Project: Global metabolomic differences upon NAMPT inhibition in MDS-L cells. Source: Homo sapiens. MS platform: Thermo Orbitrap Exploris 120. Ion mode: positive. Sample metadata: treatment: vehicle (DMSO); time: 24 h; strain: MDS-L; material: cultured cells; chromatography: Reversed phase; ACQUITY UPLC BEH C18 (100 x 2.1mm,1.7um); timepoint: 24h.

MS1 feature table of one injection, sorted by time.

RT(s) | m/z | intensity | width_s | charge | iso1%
143 | 192.084 | 4.3e4 | 1 | - | -
144 | 449.287 | 9.1e4 | 1 | - | -
144 | 67.042 | 8.7e4 | 8 | - | -
144 | 616.463 | 8.6e4 | 2 | - | -
144 | 80.948 | 8.4e4 | 3 | - | -
144 | 707.169 | 6.5e4 | 4 | - | -
144 | 221.154 | 6.2e4 | 1 | - | -
144 | 493.314 | 5.1e4 | 1 | - | -
144 | 702.214 | 4.4e4 | 4 | - | -
144 | 663.454 | 4.1e4 | 11 | - | -
144 | 626.845 | 3.3e4 | 6 | - | -
144 | 405.261 | 1.7e5 | 1 | - | -
144 | 572.438 | 1.2e5 | 2 | - | -
144 | 79.029 | 1.1e5 | 11 | - | -
144 | 91.055 | 9.3e4 | 4 | - | -
144 | 159.969 | 7.8e4 | 2 | - | -
144 | 393.309 | 5.5e4 | 2 | - | -
144 | 508.857 | 4.9e4 | 12 | - | -
144 | 102.092 | 4.8e4 | 14 | - | -
144 | 135.003 | 4.3e4 | 6 | - | -
144 | 125.071 | 1.1e5 | 4 | - | -
144 | 428.373 | 1.0e5 | 4 | - | -
144 | 123.964 | 9.6e4 | 65 | - | -
144 | 268.300 | 8.9e4 | 4 | - | -
144 | 99.014 | 6.4e4 | 2 | - | -
144 | 765.724 | 6.3e4 | 2 | - | -
144 | 490.870 | 6.0e4 | 4 | - | -
144 | 708.170 | 5.0e4 | 4 | - | -
144 | 90.216 | 4.5e4 | 4 | - | -
144 | 549.416 | 4.3e4 | 4 | - | -
144 | 200.201 | 4.3e4 | 2 | - | -
144 | 134.095 | 3.4e4 | 5 | - | -
144 | 305.157 | 3.3e4 | 4 | - | -
144 | 528.411 | 2.1e5 | 2 | 1 | 31
144 | 533.366 | 1.0e5 | 2 | - | -
144 | 361.234 | 9.4e4 | 1 | - | -
144 | 405.168 | 8.2e4 | 2 | - | -
144 | 577.393 | 7.1e4 | 2 | - | -
144 | 66.034 | 3.2e4 | 4 | - | -
145 | 489.340 | 1.7e5 | 2 | 1 | 19
145 | 624.848 | 7.6e4 | 5 | - | -
145 | 349.236 | 7.2e4 | 4 | - | -
145 | 162.907 | 6.5e4 | 4 | - | -
145 | 243.942 | 4.7e4 | 4 | - | -
145 | 134.097 | 4.4e4 | 4 | - | -
145 | 84.081 | 3.6e4 | 7 | - | -
145 | 279.159 | 2.3e5 | 2 | 1 | 21
145 | 484.385 | 1.8e5 | 2 | 1 | 32
145 | 430.389 | 8.1e4 | 4 | - | -
145 | 787.605 | 4.4e4 | 38 | - | -
145 | 92.057 | 4.3e4 | 4 | - | -
145 | 530.839 | 3.8e4 | 12 | - | -
145 | 301.141 | 3.8e4 | 1 | - | -
145 | 378.901 | 3.7e4 | 12 | - | -
145 | 576.844 | 3.7e4 | 2 | - | -
145 | 440.358 | 1.3e5 | 2 | - | -
145 | 149.023 | 1.0e5 | 2 | - | -
145 | 75.100 | 7.4e4 | 31 | - | -
145 | 159.969 | 5.4e4 | 2 | - | -
146 | 445.314 | 1.7e5 | 2 | 1 | 20
146 | 110.522 | 1.3e5 | 7 | - | -
146 | 284.910 | 6.9e4 | 14 | - | -
146 | 86.097 | 6.6e4 | 26 | - | -
146 | 72.081 | 5.8e4 | 4 | - | -
146 | 748.528 | 3.4e4 | 9 | - | -
146 | 401.287 | 2.3e5 | 1 | 1 | 23
146 | 396.333 | 1.0e5 | 2 | - | -
146 | 291.229 | 4.1e4 | 1 | - | -
146 | 361.222 | 3.7e4 | 4 | - | -
146 | 446.888 | 3.6e4 | 2 | - | -
146 | 258.243 | 7.0e4 | 4 | - | -
146 | 354.895 | 5.9e4 | 17 | - | -
146 | 380.338 | 5.7e4 | 1 | - | -
146 | 388.851 | 5.1e4 | 11 | - | -
146 | 99.014 | 4.8e4 | 3 | - | -
146 | 686.439 | 4.7e4 | 19 | - | -
146 | 502.840 | 3.8e4 | 1 | - | -
146 | 90.009 | 3.6e4 | 1 | - | -
146 | 299.110 | 3.5e4 | 28 | - | -
146 | 357.262 | 1.9e5 | 2 | 1 | 21
146 | 336.311 | 7.4e4 | 2 | - | -
146 | 252.876 | 5.8e4 | 14 | - | -
146 | 352.305 | 5.7e4 | 2 | - | -
146 | 503.341 | 4.0e4 | 1 | - | -
146 | 523.267 | 3.7e4 | 2 | - | -
147 | 313.235 | 2.2e5 | 2 | 1 | 16
147 | 480.826 | 6.4e4 | 1 | - | -
147 | 320.864 | 4.7e4 | 12 | - | -
147 | 438.287 | 4.5e4 | 2 | 2 | 76
147 | 242.096 | 4.1e4 | 3 | - | -
147 | 175.131 | 3.1e4 | 5 | - | -
147 | 467.102 | 1.7e5 | 7 | - | -
147 | 458.813 | 8.5e4 | 1 | - | -
147 | 461.290 | 5.2e4 | 1 | - | -
147 | 658.474 | 3.6e4 | 1 | - | -
147 | 445.120 | 3.1e4 | 2 | - | -
147 | 529.881 | 3.1e4 | 4 | - | -
147 | 113.107 | 1.3e5 | 1 | - | -
147 | 456.335 | 7.5e4 | 1 | - | -
147 | 74.060 | 5.3e4 | 1 | - | -
147 | 851.557 | 4.2e4 | 2 | - | -
147 | 141.139 | 2.8e4 | 3 | - | -
147 | 456.838 | 7.0e4 | 4 | - | -
147 | 459.236 | 5.8e4 | 2 | - | -
147 | 402.410 | 3.4e4 | 3 | - | -
147 | 703.867 | 3.4e4 | 1 | - | -
148 | 89.507 | 3.8e5 | 8 | - | -
148 | 436.800 | 1.1e5 | 1 | 2 | 47
148 | 592.327 | 8.3e4 | 1 | 1 | 48
148 | 614.448 | 5.7e4 | 2 | - | -
148 | 468.102 | 5.5e4 | 7 | - | -
148 | 619.403 | 4.7e4 | 2 | - | -
148 | 434.322 | 3.6e4 | 2 | - | -
148 | 371.183 | 1.0e5 | 2 | 1 | 22
148 | 570.421 | 8.9e4 | 1 | 1 | 41
148 | 709.515 | 7.5e4 | 11 | 1 | 38
148 | 140.068 | 6.5e4 | 10 | - | -
148 | 575.377 | 6.3e4 | 1 | 1 | 29
148 | 394.258 | 5.7e4 | 1 | - | -
148 | 414.786 | 5.6e4 | 2 | 2 | 51
148 | 417.264 | 4.2e4 | 2 | - | -
148 | 569.251 | 3.8e4 | 1 | - | -
148 | 766.537 | 3.3e4 | 10 | - | -
148 | 830.567 | 2.8e4 | 10 | - | -
148 | 531.351 | 8.2e4 | 2 | - | -
148 | 443.240 | 5.0e4 | 5 | - | -
148 | 394.329 | 4.8e4 | 2 | - | -
148 | 722.508 | 3.8e4 | 3 | 1 | 39
149 | 526.395 | 7.5e4 | 1 | 1 | 36
149 | 283.224 | 3.1e4 | 1 | - | -
149 | 766.575 | 3.1e4 | 14 | - | -
149 | 762.558 | 3.0e4 | 2 | - | -
149 | 87.092 | 2.7e5 | 1 | - | -
149 | 128.118 | 2.6e5 | 1 | - | -
149 | 140.082 | 2.1e5 | 2 | - | -
149 | 126.103 | 1.5e5 | 1 | - | -
149 | 123.079 | 1.3e5 | 2 | - | -
149 | 111.092 | 1.1e5 | 1 | - | -
149 | 97.076 | 1.0e5 | 1 | - | -
149 | 110.071 | 1.0e5 | 2 | - | -
149 | 487.325 | 9.3e4 | 2 | - | -
149 | 112.087 | 9.0e4 | 1 | - | -
149 | 98.071 | 8.6e4 | 2 | - | -
149 | 95.061 | 8.5e4 | 1 | - | -
149 | 107.061 | 6.1e4 | 2 | - | -
149 | 122.071 | 6.0e4 | 3 | - | -
149 | 108.068 | 5.1e4 | 2 | - | -
149 | 96.068 | 5.0e4 | 2 | - | -
149 | 101.035 | 4.7e4 | 2 | - | -
149 | 136.087 | 4.5e4 | 1 | - | -
149 | 125.090 | 4.5e4 | 2 | - | -
149 | 176.106 | 4.1e4 | 2 | - | -
149 | 482.369 | 3.4e4 | 2 | - | -
149 | 723.487 | 3.2e4 | 1 | - | -
149 | 505.390 | 3.0e4 | 4 | - | -
149 | 96.056 | 2.9e4 | 2 | - | -
149 | 448.291 | 2.7e5 | 10 | 1 | 22
149 | 443.298 | 1.3e5 | 1 | 1 | 21
149 | 678.479 | 4.2e4 | 2 | 1 | 38
149 | 718.532 | 3.8e4 | 2 | 1 | 47
149 | 441.189 | 2.9e4 | 3 | - | -
149 | 438.342 | 2.9e4 | 1 | - | -
150 | 399.272 | 8.5e4 | 2 | 1 | 28
150 | 679.461 | 4.7e4 | 2 | - | -
150 | 422.348 | 3.2e4 | 2 | - | -
150 | 462.367 | 3.1e4 | 1 | - | -
150 | 579.275 | 7.9e4 | 2 | 1 | 42
150 | 674.505 | 6.7e4 | 2 | 1 | 41
150 | 487.339 | 5.6e4 | 2 | - | -
150 | 634.453 | 5.5e4 | 2 | 1 | 36
150 | 179.093 | 4.2e4 | 2 | - | -
150 | 602.351 | 1.7e5 | 2 | 1 | 38
150 | 355.245 | 6.3e4 | 2 | - | -
150 | 590.427 | 6.2e4 | 2 | 1 | 38
150 | 595.382 | 3.6e4 | 2 | 1 | 40
150 | 630.479 | 9.0e4 | 2 | 1 | 33
150 | 635.435 | 5.2e4 | 2 | 1 | 36
150 | 639.408 | 3.2e4 | 2 | - | -
150 | 361.272 | 3.1e4 | 2 | - | -
151 | 551.356 | 6.9e4 | 2 | 1 | 25
151 | 546.400 | 6.5e4 | 2 | 1 | 35
151 | 586.453 | 1.1e5 | 2 | 1 | 30
151 | 591.408 | 7.9e4 | 2 | 1 | 30
151 | 507.868 | 2.9e4 | 6 | - | -
151 | 502.374 | 6.1e4 | 2 | 1 | 28
151 | 523.246 | 2.0e5 | 1 | 1 | 29
151 | 542.427 | 1.2e5 | 2 | 1 | 29
151 | 463.303 | 1.1e5 | 2 | 1 | 27
151 | 502.317 | 1.1e5 | 2 | 1 | 33
151 | 547.382 | 7.6e4 | 2 | 1 | 32
151 | 510.277 | 6.8e4 | 2 | 1 | 27
151 | 485.290 | 5.6e4 | 2 | 1 | 33
151 | 458.348 | 4.6e4 | 2 | - | -
151 | 487.201 | 4.2e4 | 1 | - | -
151 | 578.348 | 4.1e4 | 2 | 1 | 45
151 | 368.425 | 3.1e4 | 11 | - | -
151 | 486.379 | 2.8e4 | 2 | - | -
152 | 419.277 | 1.0e5 | 2 | 1 | 29
152 | 400.379 | 9.1e4 | 4 | 1 | 30
152 | 375.251 | 6.3e4 | 2 | 1 | 28
152 | 460.270 | 1.9e5 | 9 | 1 | 36
152 | 498.400 | 1.5e5 | 2 | 1 | 28
152 | 503.356 | 1.1e5 | 2 | 1 | 30
152 | 190.135 | 5.6e4 | 1 | - | -
152 | 906.826 | 5.5e4 | 7 | - | -
152 | 386.327 | 5.2e4 | 2 | - | -
152 | 398.327 | 4.1e4 | 2 | - | -
152 | 467.309 | 3.9e4 | 3 | 2 | 55
152 | 442.353 | 3.4e4 | 2 | - | -
152 | 635.880 | 2.9e4 | 11 | - | -
152 | 363.251 | 3.3e5 | 2 | 1 | 24
152 | 163.098 | 1.1e5 | 1 | - | -
152 | 454.374 | 8.5e4 | 2 | 1 | 21
152 | 438.197 | 4.5e4 | 8 | - | -
152 | 358.295 | 3.4e4 | 2 | - | -
153 | 459.330 | 1.5e5 | 2 | 1 | 23
153 | 531.860 | 3.7e4 | 2 | - | -
153 | 485.855 | 3.0e4 | 5 | - | -
153 | 443.241 | 4.8e4 | 2 | 1 | 33
153 | 464.831 | 3.8e4 | 3 | - | -
153 | 509.847 | 3.8e4 | 2 | 2 | 69
153 | 415.303 | 1.7e5 | 2 | 1 | 24
153 | 421.794 | 6.6e4 | 2 | 2 | 28
153 | 410.348 | 5.5e4 | 2 | - | -
153 | 525.238 | 2.9e4 | 2 | - | -
153 | 485.113 | 3.6e5 | 2 | 1 | 31
153 | 371.277 | 1.9e5 | 2 | 1 | 17
153 | 534.275 | 1.1e5 | 1 | 1 | 26
153 | 511.199 | 7.2e4 | 1 | - | -
153 | 487.834 | 5.5e4 | 2 | 2 | 55
153 | 463.131 | 5.1e4 | 2 | - | -
153 | 366.321 | 4.6e4 | 2 | - | -
153 | 548.314 | 4.5e4 | 2 | 1 | 43
153 | 760.823 | 3.8e4 | 15 | - | -
153 | 501.087 | 3.2e4 | 2 | - | -
153 | 445.120 | 3.1e4 | 2 | - | -
153 | 480.157 | 3.0e4 | 1 | - | -
154 | 409.383 | 4.0e4 | 10 | - | -
154 | 394.353 | 3.9e4 | 2 | - | -
154 | 490.311 | 3.0e4 | 2 | - | -
154 | 327.251 | 2.0e5 | 2 | 1 | 21
154 | 822.483 | 8.5e4 | 4 | 1 | 50
154 | 350.327 | 8.3e4 | 2 | 1 | 25
154 | 684.203 | 7.2e4 | 22 | - | -
154 | 801.553 | 7.0e4 | 4 | 1 | 65
154 | 322.295 | 6.0e4 | 2 | - | -
154 | 463.343 | 4.4e4 | 2 | 2 | 61
154 | 305.269 | 3.5e4 | 2 | - | -
154 | 485.356 | 3.0e4 | 3 | - | -
154 | 776.574 | 3.5e4 | 2 | 1 | 34
154 | 283.224 | 8.3e4 | 2 | - | -
154 | 443.807 | 7.5e4 | 4 | 2 | 57
154 | 465.821 | 5.9e4 | 4 | 2 | 62
154 | 446.285 | 4.4e4 | 3 | 2 | 41
155 | 838.839 | 9.0e4 | 8 | 1 | 19
155 | 692.835 | 6.2e4 | 14 | - | -
155 | 737.503 | 4.4e4 | 4 | 1 | 50
155 | 453.168 | 3.3e4 | 7 | 1 | 35
155 | 441.330 | 2.9e4 | 4 | 2 | 43
155 | 770.851 | 1.0e5 | 11 | - | -
155 | 688.521 | 1.3e5 | 2 | 1 | 37
155 | 311.219 | 3.0e4 | 2 | - | -
156 | 87.092 | 3.7e5 | 1 | - | -
156 | 128.118 | 3.3e5 | 2 | - | -
156 | 140.082 | 2.1e5 | 2 | - | -
156 | 634.877 | 2.1e5 | 14 | - | -
156 | 126.103 | 2.0e5 | 2 | - | -
156 | 123.079 | 1.9e5 | 2 | - | -
156 | 111.092 | 1.9e5 | 1 | - | -
156 | 163.098 | 1.7e5 | 2 | - | -
156 | 97.076 | 1.4e5 | 1 | - | -
156 | 112.087 | 1.3e5 | 1 | - | -
156 | 110.071 | 1.2e5 | 2 | - | -
156 | 113.107 | 1.1e5 | 2 | - | -
156 | 153.113 | 1.1e5 | 2 | - | -
156 | 98.071 | 9.8e4 | 1 | - | -
156 | 179.093 | 8.8e4 | 3 | - | -
156 | 122.071 | 8.7e4 | 1 | - | -
156 | 125.071 | 7.2e4 | 4 | - | -
156 | 107.061 | 7.1e4 | 1 | - | -
156 | 693.476 | 6.9e4 | 3 | 1 | 41
156 | 96.068 | 6.3e4 | 1 | - | -
156 | 136.087 | 5.8e4 | 1 | - | -
156 | 138.103 | 5.8e4 | 2 | - | -
156 | 125.107 | 5.3e4 | 1 | - | -
156 | 161.082 | 4.9e4 | 2 | - | -
156 | 140.118 | 4.7e4 | 2 | - | -
156 | 101.108 | 4.7e4 | 2 | - | -
156 | 424.272 | 4.5e4 | 4 | - | -
156 | 152.118 | 4.4e4 | 2 | - | -
156 | 160.074 | 4.2e4 | 2 | - | -
156 | 148.087 | 4.0e4 | 2 | - | -
156 | 181.145 | 3.4e4 | 1 | - | -
156 | 167.093 | 3.3e4 | 4 | - | -
156 | 109.076 | 3.2e4 | 3 | - | -
156 | 502.293 | 5.6e4 | 6 | - | -
156 | 722.555 | 4.0e4 | 7 | 1 | 44
156 | 524.275 | 2.8e4 | 6 | - | -
156 | 644.495 | 2.0e5 | 2 | 1 | 36
156 | 649.450 | 1.2e5 | 2 | 1 | 34
156 | 155.129 | 6.5e4 | 2 | - | -
156 | 167.129 | 6.1e4 | 1 | - | -
156 | 169.145 | 4.6e4 | 2 | - | -
156 | 101.035 | 4.5e4 | 3 | - | -
156 | 176.106 | 4.2e4 | 4 | - | -
156 | 202.109 | 3.5e4 | 2 | - | -
156 | 378.321 | 3.9e4 | 2 | - | -
156 | 383.101 | 3.2e4 | 4 | - | -
157 | 600.469 | 3.2e5 | 2 | 1 | 32
157 | 605.424 | 1.9e5 | 2 | 1 | 33
157 | 556.442 | 4.4e5 | 3 | 1 | 35
157 | 700.314 | 4.2e5 | 2 | 1 | 34
157 | 561.398 | 3.1e5 | 2 | 1 | 33
157 | 407.656 | 4.6e4 | 2 | - | -
157 | 727.275 | 4.3e5 | 2 | 1 | 41
157 | 795.263 | 1.4e5 | 2 | 1 | 44
157 | 974.959 | 1.2e5 | 1 | - | -
157 | 863.250 | 9.9e4 | 2 | 1 | 41
157 | 710.395 | 9.4e4 | 2 | 1 | 46
157 | 680.348 | 6.6e4 | 2 | 1 | 38
157 | 931.238 | 6.3e4 | 2 | 1 | 43
157 | 972.482 | 5.1e4 | 1 | 2 | 84
157 | 696.343 | 3.5e4 | 2 | - | -
157 | 123.079 | 1.8e5 | 1 | - | -
157 | 202.135 | 1.3e5 | 1 | - | -
157 | 675.262 | 8.8e4 | 3 | 1 | 36
157 | 96.068 | 7.8e4 | 1 | - | -
157 | 540.447 | 7.3e4 | 3 | 1 | 37
157 | 95.061 | 7.3e4 | 2 | - | -
157 | 108.068 | 6.7e4 | 2 | - | -
157 | 584.474 | 4.4e4 | 2 | - | -
157 | 114.074 | 3.4e4 | 7 | - | -
158 | 496.421 | 1.7e5 | 2 | 1 | 31
158 | 550.307 | 3.8e4 | 2 | - | -
158 | 407.337 | 2.9e4 | 2 | - | -
159 | 850.555 | 3.7e4 | 28 | - | -
159 | 531.274 | 3.8e5 | 2 | 1 | 36
159 | 569.230 | 3.0e5 | 2 | 1 | 37
159 | 452.395 | 1.9e5 | 3 | 1 | 29
159 | 145.986 | 1.6e5 | 16 | - | -
159 | 604.364 | 7.5e4 | 2 | 1 | 44
159 | 574.317 | 7.2e4 | 2 | 1 | 41
159 | 610.317 | 4.1e4 | 2 | 1 | 42
159 | 408.369 | 4.4e5 | 3 | 1 | 21
159 | 342.270 | 1.5e5 | 3 | - | -
159 | 195.123 | 3.4e4 | 4 | - | -
160 | 407.277 | 5.1e4 | 2 | - | -
160 | 558.857 | 3.1e4 | 19 | - | -
160 | 427.246 | 1.8e5 | 2 | 1 | 26
160 | 121.966 | 1.6e5 | 25 | - | -
160 | 363.311 | 1.6e5 | 3 | 1 | 23
160 | 450.322 | 1.0e5 | 2 | 1 | 15
160 | 151.096 | 4.4e4 | 2 | - | -
160 | 760.823 | 4.1e4 | 22 | - | -
160 | 470.351 | 3.9e4 | 3 | - | -
160 | 487.201 | 3.0e4 | 2 | - | -
160 | 364.342 | 3.8e5 | 3 | 1 | 20
160 | 336.311 | 1.6e5 | 3 | 1 | 19
160 | 319.284 | 5.6e4 | 2 | 1 | 23
160 | 510.277 | 5.0e4 | 2 | - | -
160 | 828.810 | 2.8e4 | 28 | - | -
160 | 101.071 | 1.7e5 | 7 | - | -
160 | 110.071 | 1.2e5 | 2 | - | -
160 | 111.092 | 1.0e5 | 2 | - | -
161 | 906.826 | 5.0e4 | 27 | - | -
161 | 685.204 | 4.1e4 | 25 | - | -
161 | 494.841 | 3.3e4 | 2 | 2 | 57
161 | 118.086 | 1.0e5 | 27 | - | -
161 | 448.337 | 3.0e4 | 3 | 2 | 68
161 | 472.828 | 5.5e4 | 4 | 2 | 45
162 | 450.815 | 7.2e4 | 3 | 2 | 35
162 | 140.068 | 6.2e4 | 28 | - | -
162 | 428.802 | 5.6e4 | 3 | 2 | 46
162 | 429.261 | 4.6e4 | 2 | - | -
162 | 99.055 | 2.6e5 | 2 | - | -
162 | 453.293 | 3.5e4 | 3 | - | -
163 | 790.591 | 2.8e4 | 2 | - | -
163 | 103.956 | 8.8e4 | 51 | - | -
163 | 746.565 | 6.4e4 | 3 | 1 | 42
163 | 431.280 | 4.8e4 | 3 | 2 | 47
163 | 856.208 | 2.9e4 | 10 | 1 | 86
163 | 751.518 | 3.7e4 | 3 | - | -
164 | 297.240 | 2.0e5 | 2 | 1 | 19
164 | 702.537 | 1.0e5 | 3 | 1 | 44
164 | 407.277 | 3.7e4 | 3 | 1 | 30
164 | 376.319 | 3.5e4 | 2 | - | -
164 | 658.511 | 2.0e5 | 3 | 1 | 37
164 | 707.492 | 5.9e4 | 3 | 1 | 37
164 | 553.390 | 3.5e4 | 6 | - | -
164 | 83.061 | 3.5e5 | 2 | - | -
164 | 95.061 | 6.8e4 | 2 | - | -
164 | 110.522 | 5.6e4 | 5 | - | -
164 | 752.559 | 3.1e4 | 28 | - | -
165 | 427.246 | 7.8e4 | 2 | 1 | 30
165 | 450.321 | 3.7e4 | 2 | 1 | 31
165 | 663.466 | 1.0e5 | 3 | 1 | 33
165 | 784.585 | 4.2e4 | 25 | - | -
166 | 855.207 | 4.1e4 | 9 | - | -
166 | 570.458 | 4.2e5 | 4 | - | -
166 | 614.484 | 3.2e5 | 3 | 1 | 34
